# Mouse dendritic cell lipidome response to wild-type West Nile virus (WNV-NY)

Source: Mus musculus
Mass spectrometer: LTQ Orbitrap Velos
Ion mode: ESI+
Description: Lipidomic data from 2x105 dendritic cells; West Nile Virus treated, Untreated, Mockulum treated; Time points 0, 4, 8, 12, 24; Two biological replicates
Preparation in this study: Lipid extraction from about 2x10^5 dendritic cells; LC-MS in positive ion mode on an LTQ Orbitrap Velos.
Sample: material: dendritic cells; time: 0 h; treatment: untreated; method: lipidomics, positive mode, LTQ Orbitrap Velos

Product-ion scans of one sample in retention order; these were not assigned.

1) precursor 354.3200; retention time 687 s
strong (>30%): 337.370 336.282 175.129 103.054
medium (5-30%): 322.264 318.312 312.057 310.219 309.203 298.239 285.057 282.261 267.061 172.199

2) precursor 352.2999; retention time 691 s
strong (>30%): 335.345 334.208 296.256
medium (5-30%): 324.210 320.301 317.207 316.327 307.200 306.234 294.191 292.148 289.313 278.240 261.202

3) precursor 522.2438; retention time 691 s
strong (>30%): 477.185 421.121 393.090
medium (5-30%): 449.152 337.026
weak (<5%): 451.168 289.029 260.994

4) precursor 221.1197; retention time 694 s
strong (>30%): 203.155 193.136 179.026 165.002
medium (5-30%): 185.116 177.055 175.041 163.188 161.099 151.194 149.179 142.985 137.159 123.142

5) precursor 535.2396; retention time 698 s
strong (>30%): 518.340 467.152 296.239
medium (5-30%): 526.638 519.138 517.421 516.691 507.046 490.449 481.568 479.262 459.296 448.286 195.053

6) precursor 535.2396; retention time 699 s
strong (>30%): 518.245 517.440 467.192 296.222
medium (5-30%): 516.584 507.156 503.314 491.347 490.545 479.178 475.429 459.479 450.462 448.144

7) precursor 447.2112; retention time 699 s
strong (>30%): 447.211 353.191
medium (5-30%): 391.147 297.128 165.033
weak (<5%): 430.336 413.309 335.084 241.065

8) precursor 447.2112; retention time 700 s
strong (>30%): 391.159 353.222
medium (5-30%): 430.430
weak (<5%): 429.358 392.234 354.321 335.198 297.097

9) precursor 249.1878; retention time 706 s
strong (>30%): 232.220 231.237
medium (5-30%): 221.096 217.163 214.169 207.165 203.185 193.203 191.175 189.230 178.968 147.153 133.118 131.163

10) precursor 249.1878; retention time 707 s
strong (>30%): 231.169
medium (5-30%): 232.214 221.152 217.094 214.210 207.182 203.241 193.089 189.134 175.188 161.129 149.121 135.040 121.050

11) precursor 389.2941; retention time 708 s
strong (>30%): 372.220 371.251
medium (5-30%): 380.368 373.389 361.209 357.209 353.308 344.299 343.197 333.072 332.206 329.085 326.135 269.144

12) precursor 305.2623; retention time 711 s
strong (>30%): 288.263 287.256 277.337 273.185
medium (5-30%): 269.306 259.274 249.176 245.211 243.247 241.257 221.073 217.137 151.147 133.051

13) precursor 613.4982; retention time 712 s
strong (>30%): 318.223
medium (5-30%): 596.609 595.463 557.350 553.283 358.116 357.153 356.197 355.155
weak (<5%): 580.136 554.515 541.188 451.361 359.133

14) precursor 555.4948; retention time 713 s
strong (>30%): 538.515
medium (5-30%): 521.510 520.523 503.516
weak (<5%): 539.448 278.239

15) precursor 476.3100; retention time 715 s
strong (>30%): 459.263
medium (5-30%): 458.346 421.139 416.227 413.337 318.357
weak (<5%): 446.519 441.350 431.288 393.125 389.454

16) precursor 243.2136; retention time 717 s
strong (>30%): 201.115 187.096 173.064 161.085 159.088 145.032
medium (5-30%): 215.125 175.096 149.089 147.083 135.096 133.022 131.010 121.107

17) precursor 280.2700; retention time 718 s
strong (>30%): 263.191 245.198
medium (5-30%): 262.217 244.203
weak (<5%): 261.297 224.193 196.143 184.148 179.116 170.119 165.210 163.165 156.119 151.065

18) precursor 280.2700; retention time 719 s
strong (>30%): 263.207 245.192
medium (5-30%): 262.238 244.194
weak (<5%): 263.885 261.228 224.164 184.129 179.144 170.117 165.141 163.208 156.112 151.112

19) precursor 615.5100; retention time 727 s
strong (>30%): 598.256 597.382 320.312
medium (5-30%): 599.269 584.989 583.248 572.077 557.499 555.507 541.517 480.961 435.379 426.105 358.072

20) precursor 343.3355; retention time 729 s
strong (>30%): 280.207
medium (5-30%): 326.238 325.251 295.280 243.149
weak (<5%): 298.296 289.692 287.189 281.119 271.256 252.910 184.092 183.130 182.203

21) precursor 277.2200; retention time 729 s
strong (>30%): 259.201 241.197 221.128 165.101
medium (5-30%): 260.183 249.220 231.212 217.169 207.100 179.151 163.151 161.114 149.093 135.094

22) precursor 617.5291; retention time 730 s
strong (>30%): 586.269 585.266 377.153
medium (5-30%): 578.719 558.276 557.272 525.246 511.232 436.265 416.891 363.139 335.144 320.249 130.124

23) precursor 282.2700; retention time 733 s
strong (>30%): 282.272
medium (5-30%): 265.246 247.235
weak (<5%): 252.255 124.121 110.106 108.011 100.136

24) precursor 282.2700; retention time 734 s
strong (>30%): 265.203 247.199
medium (5-30%): 264.209
weak (<5%): 265.844 246.176 245.270 223.225 222.252 186.157

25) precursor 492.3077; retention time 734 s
strong (>30%): 447.210
medium (5-30%): 394.094 391.149 353.191 195.038
weak (<5%): 392.737 329.059 194.118 144.908 142.081 127.072 116.969 99.045

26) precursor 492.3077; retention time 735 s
strong (>30%): 447.252 194.959
medium (5-30%): 483.853 475.434 474.436
weak (<5%): 460.354 448.201 436.357 321.312 293.212 282.307 215.174 195.988 117.041

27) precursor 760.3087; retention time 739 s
strong (>30%): 314.280
medium (5-30%): 742.370 725.814 508.075 505.218 481.397 463.327 431.076 315.266 281.096 184.041
weak (<5%): 750.737 743.457 462.439

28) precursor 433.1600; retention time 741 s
strong (>30%): 377.104 320.998 279.094
medium (5-30%): 335.160 245.007 222.995 215.091
weak (<5%): 416.435 415.368 373.219 322.889 227.058 159.121

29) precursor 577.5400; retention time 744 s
strong (>30%): 193.052 149.025
medium (5-30%): 385.097 287.768 224.274 197.174 142.944

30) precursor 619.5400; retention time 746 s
strong (>30%): 602.427 601.530 587.421
medium (5-30%): 604.404 564.342 561.292 559.238 545.661 503.318 449.322 420.266 387.351 342.149 322.168

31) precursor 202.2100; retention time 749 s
strong (>30%): 202.209
weak (<5%): 142.039 138.932 100.076

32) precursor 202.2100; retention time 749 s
strong (>30%): 88.099
medium (5-30%): 145.135 131.090 116.128
weak (<5%): 199.183 142.127 130.125 95.039

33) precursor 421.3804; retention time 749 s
strong (>30%): 393.090 337.027
medium (5-30%): 421.377 406.318 376.262 373.910 361.121 318.215 299.349 216.926 200.201 158.117 155.012
weak (<5%): 95.858

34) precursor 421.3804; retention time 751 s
strong (>30%): 404.323 403.320 393.142 222.173
medium (5-30%): 394.197 392.326 385.418 375.361 349.362 343.306 337.237 331.184 319.250
weak (<5%): 361.203

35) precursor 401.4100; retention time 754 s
strong (>30%): 383.245 355.293
medium (5-30%): 392.878 384.253 369.198 357.234 356.299 345.163 343.221 301.223 299.192 257.167 201.242 200.217

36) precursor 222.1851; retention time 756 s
strong (>30%): 205.142 204.113 179.916 166.162
medium (5-30%): 194.119 192.172 186.175 177.147 176.121 165.105 152.170 140.151 121.163 85.064

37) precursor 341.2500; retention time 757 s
strong (>30%): 324.207 293.256 278.220 128.078
medium (5-30%): 323.277 306.216 295.319 294.196 277.218 275.216 260.199 194.096 182.109 166.111

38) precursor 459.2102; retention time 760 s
strong (>30%): 403.101 353.178
medium (5-30%): 442.363 441.297 387.214
weak (<5%): 427.276 413.326 403.999 347.091 297.164

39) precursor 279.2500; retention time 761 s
strong (>30%): 262.192 261.196 244.196
medium (5-30%): 243.210 223.082 205.042
weak (<5%): 209.129 177.137 165.085 163.091 151.085 149.019 137.147 123.090

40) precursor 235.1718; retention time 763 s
strong (>30%): 217.188 179.118
medium (5-30%): 207.163 193.089 175.216
weak (<5%): 199.195 163.125 161.208 119.071 95.089

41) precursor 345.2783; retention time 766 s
strong (>30%): 185.059
medium (5-30%): 327.278 298.235 281.220 280.228 263.268 168.047
weak (<5%): 328.292 310.228 297.254 296.340 279.160 268.315 245.138

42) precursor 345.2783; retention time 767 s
strong (>30%): 185.073
medium (5-30%): 327.255 298.243 281.208 280.221 263.201 168.090
weak (<5%): 328.246 297.222 296.253 268.313 245.214 122.054

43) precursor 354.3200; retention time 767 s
strong (>30%): 103.077
medium (5-30%): 318.243 285.013 165.033 163.134
weak (<5%): 354.324 296.852 282.217 199.974 175.135 119.072 99.033

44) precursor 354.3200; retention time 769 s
strong (>30%): 337.387 282.315 267.049 175.138 103.071
medium (5-30%): 326.327 319.313 318.266 313.212 309.262 294.775 281.081
weak (<5%): 205.155 165.147

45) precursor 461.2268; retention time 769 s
strong (>30%): 461.226 353.191
medium (5-30%): 405.163 165.033
weak (<5%): 297.128 241.065 175.090 109.042

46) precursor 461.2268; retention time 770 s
strong (>30%): 405.182 353.217
weak (<5%): 353.892 349.181 297.162

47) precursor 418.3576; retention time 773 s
strong (>30%): 401.280 400.298 362.196
medium (5-30%): 402.060 388.281 386.162 375.219 372.330 363.258 361.231 358.367 306.100 288.231
weak (<5%): 299.327

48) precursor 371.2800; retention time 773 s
strong (>30%): 245.177 195.038
medium (5-30%): 311.000 299.224 281.214 268.952 227.166 181.160 163.150 116.969
weak (<5%): 329.011 285.012 173.134 123.082

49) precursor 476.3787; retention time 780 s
strong (>30%): 420.146
medium (5-30%): 419.142 375.175 364.083 287.045 200.203
weak (<5%): 460.461 363.083 319.112 288.050 205.880

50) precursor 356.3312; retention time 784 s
strong (>30%): 293.034 287.011 286.013 285.013 278.211 131.891
medium (5-30%): 344.699 108.132

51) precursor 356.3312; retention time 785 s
strong (>30%): 339.223 338.247 311.319 269.003
medium (5-30%): 346.766 327.093 309.277 297.140 293.285 281.209 275.265 268.025 266.897 256.045

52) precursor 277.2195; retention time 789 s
strong (>30%): 259.144 241.156 149.058
medium (5-30%): 260.163 235.119 231.130 221.135 217.102 207.072 195.089 165.078 163.082 161.074 135.052

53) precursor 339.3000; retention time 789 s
strong (>30%): 321.032 275.071 165.033
medium (5-30%): 322.251 321.283 321.243 305.935 294.236 285.210 283.155 249.187 231.781 175.017 123.118

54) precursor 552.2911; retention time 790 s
strong (>30%): 451.169
medium (5-30%): 433.159 395.106 387.197
weak (<5%): 331.134

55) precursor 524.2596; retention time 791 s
strong (>30%): 482.187 469.124 393.186 239.051 108.045
medium (5-30%): 489.989 485.091 476.805 340.924 272.951 262.949 159.017 120.983 103.907

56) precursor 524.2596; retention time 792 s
strong (>30%): 507.279 506.259 482.351 469.241 451.169
medium (5-30%): 515.957 505.533 492.414 489.341 488.434 479.290 464.291 452.327 438.989

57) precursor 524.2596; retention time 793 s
strong (>30%): 507.246 506.105 469.248 451.203
medium (5-30%): 515.869 492.224 482.265 481.115 480.226 479.144 468.063 466.353 452.146 357.224

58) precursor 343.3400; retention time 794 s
strong (>30%): 326.247 280.239
medium (5-30%): 325.240 312.945 308.360 298.265 297.359 296.255 295.359 281.191 279.312 243.186
weak (<5%): 294.323 250.310

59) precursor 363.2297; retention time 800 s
strong (>30%): 363.229 316.228
medium (5-30%): 207.112
weak (<5%): 345.295 277.218 275.201 222.112 220.132 219.138 191.119 180.101 150.091 137.083 94.027

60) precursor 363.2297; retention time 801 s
strong (>30%): 316.219
medium (5-30%): 346.248 345.245 317.282 247.060 222.110 207.097 180.098 149.065
weak (<5%): 331.258 234.136 195.148 191.138 99.095

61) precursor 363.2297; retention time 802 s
strong (>30%): 316.216
medium (5-30%): 346.303 345.210 331.287 317.148 247.164 234.182 222.061 207.137 180.119 149.067
weak (<5%): 265.173 219.122 191.108

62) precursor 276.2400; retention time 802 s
strong (>30%): 259.221
medium (5-30%): 241.270 231.278 175.186 161.200
weak (<5%): 259.924 215.770 210.251 192.195 177.205 152.108 147.091 135.125 109.126

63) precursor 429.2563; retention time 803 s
strong (>30%): 359.032 208.955 98.985
medium (5-30%): 411.286 383.298 365.688 345.104 342.218 341.022 234.239 167.975 167.056 162.072 149.046

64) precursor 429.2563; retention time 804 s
strong (>30%): 411.379 383.405 341.028 318.873
medium (5-30%): 429.258 420.498 412.421 397.196 393.355 385.176 373.179 365.169 359.374 233.138

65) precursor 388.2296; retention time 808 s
strong (>30%): 342.255 332.138
medium (5-30%): 371.236 344.272 331.135 298.264 274.192 269.252 262.191 261.186 234.786 163.077 156.022 133.088

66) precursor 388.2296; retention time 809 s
strong (>30%): 371.203 370.240 344.284 343.179 332.158 262.175
medium (5-30%): 352.228 342.399 331.151 316.237 296.355 278.343 261.241 163.040

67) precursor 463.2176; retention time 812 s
strong (>30%): 446.369 417.289 378.163 368.822 355.195 201.162 184.135 176.076 98.980
medium (5-30%): 403.032 226.185 91.865

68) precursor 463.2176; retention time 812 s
strong (>30%): 446.335 445.228 417.350 407.179
medium (5-30%): 434.201 431.237 428.452 427.213 403.140 355.166 347.368
weak (<5%): 395.107 361.320 290.297

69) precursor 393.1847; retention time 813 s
strong (>30%): 375.266 337.052
medium (5-30%): 376.322 333.222 239.241 154.985
weak (<5%): 357.271 349.276 346.365 338.051 321.332 277.138 243.256 194.147

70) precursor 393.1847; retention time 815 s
strong (>30%): 375.331 337.054
medium (5-30%): 376.175 333.231 287.361 239.230 155.130
weak (<5%): 361.302 357.367 347.277 346.382 338.052 319.266 277.185

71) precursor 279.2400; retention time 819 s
strong (>30%): 261.209 243.204
medium (5-30%): 262.242 244.211 233.221 223.126 165.099 163.120 147.091
weak (<5%): 251.242 209.106 181.096 123.074 81.114

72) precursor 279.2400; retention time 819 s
strong (>30%): 261.216 243.189
medium (5-30%): 262.169 244.218 233.171 223.135 181.109 165.090 163.084 161.128 147.072
weak (<5%): 137.161 123.037 109.082

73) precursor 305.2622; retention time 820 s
strong (>30%): 288.257 287.313 151.077
medium (5-30%): 277.216 273.272 270.247 269.270 261.311 259.042 249.144 245.174 223.157 179.020 161.084

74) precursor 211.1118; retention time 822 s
strong (>30%): 211.113
medium (5-30%): 194.163 193.165 193.124 183.119 173.132 169.103 155.089 151.113 127.077 123.119 117.066 109.103 95.087

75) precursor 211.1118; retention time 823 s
strong (>30%): 193.117
medium (5-30%): 194.101 176.196 169.123 165.212 155.094 151.161 123.103 98.994
weak (<5%): 183.200 182.138 149.159 111.122 97.121

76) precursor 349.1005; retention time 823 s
strong (>30%): 349.100 293.037 175.017
medium (5-30%): 231.080 227.049 119.027

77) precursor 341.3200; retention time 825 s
strong (>30%): 324.195 323.197 296.215 293.151 251.210
medium (5-30%): 306.221 294.173 281.237 278.217 277.313 275.308 269.160 182.134 128.082

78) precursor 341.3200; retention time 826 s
strong (>30%): 324.212 323.241 296.295 293.323
medium (5-30%): 306.192 295.338 294.268 288.210 281.233 278.311 269.152 251.132 182.134 128.103

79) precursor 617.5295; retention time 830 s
strong (>30%): 600.488 599.513
medium (5-30%): 606.465 605.673 597.777 585.422 581.705 572.428 563.458 561.089 490.309 460.013 320.253 157.133

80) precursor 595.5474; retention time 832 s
strong (>30%): 578.211 577.509 550.434 537.600 502.126
medium (5-30%): 563.375 560.427 551.392 539.459 538.416 497.038 481.373 327.372 309.354

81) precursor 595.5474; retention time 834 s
strong (>30%): 578.321 577.400 560.482 539.312 538.313 537.422 503.180 502.128 328.326 311.283 310.382
medium (5-30%): 535.470 496.401 452.371

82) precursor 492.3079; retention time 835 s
strong (>30%): 483.798 450.229 394.080 194.968
medium (5-30%): 484.439 475.382 474.375 460.303 449.161 447.221 436.214 429.481 282.326
weak (<5%): 358.242

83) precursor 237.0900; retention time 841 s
strong (>30%): 195.038 116.969
medium (5-30%): 237.086 134.980
weak (<5%): 152.991

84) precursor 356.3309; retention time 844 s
strong (>30%): 339.213 338.333 324.259 318.300
medium (5-30%): 327.280 320.394 311.276 300.059 292.692 269.069 267.986 244.004 238.185 114.051

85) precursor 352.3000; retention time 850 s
strong (>30%): 335.298 334.704 317.255 315.951 277.320 261.136 175.856

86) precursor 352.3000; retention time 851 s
strong (>30%): 335.310 334.319 320.289 294.248
medium (5-30%): 324.353 323.709 319.313 316.366 307.226 296.098 292.170 282.201 278.265 176.066

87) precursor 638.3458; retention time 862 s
strong (>30%): 582.266
medium (5-30%): 621.461 620.469 581.276
weak (<5%): 618.746 583.309 526.257 432.215

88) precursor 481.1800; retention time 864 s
strong (>30%): 481.180 425.117 195.044
medium (5-30%): 369.186 369.054 313.123 165.033
weak (<5%): 283.112 181.028 113.001

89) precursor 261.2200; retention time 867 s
strong (>30%): 243.241
medium (5-30%): 233.287 177.128 163.154 161.174 159.075 149.113 135.102
weak (<5%): 187.232 173.213 153.165 147.137 133.085 121.097

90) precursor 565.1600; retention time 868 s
strong (>30%): 509.154 309.272 281.226
medium (5-30%): 548.349 547.540 327.301 310.244 299.288 282.335 116.938
weak (<5%): 546.592 501.227 453.170 335.161

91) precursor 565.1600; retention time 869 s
strong (>30%): 509.249 309.298 281.283
medium (5-30%): 547.493 327.398 310.304 299.321 282.261 116.952
weak (<5%): 548.460 510.166 495.201 335.186 195.032
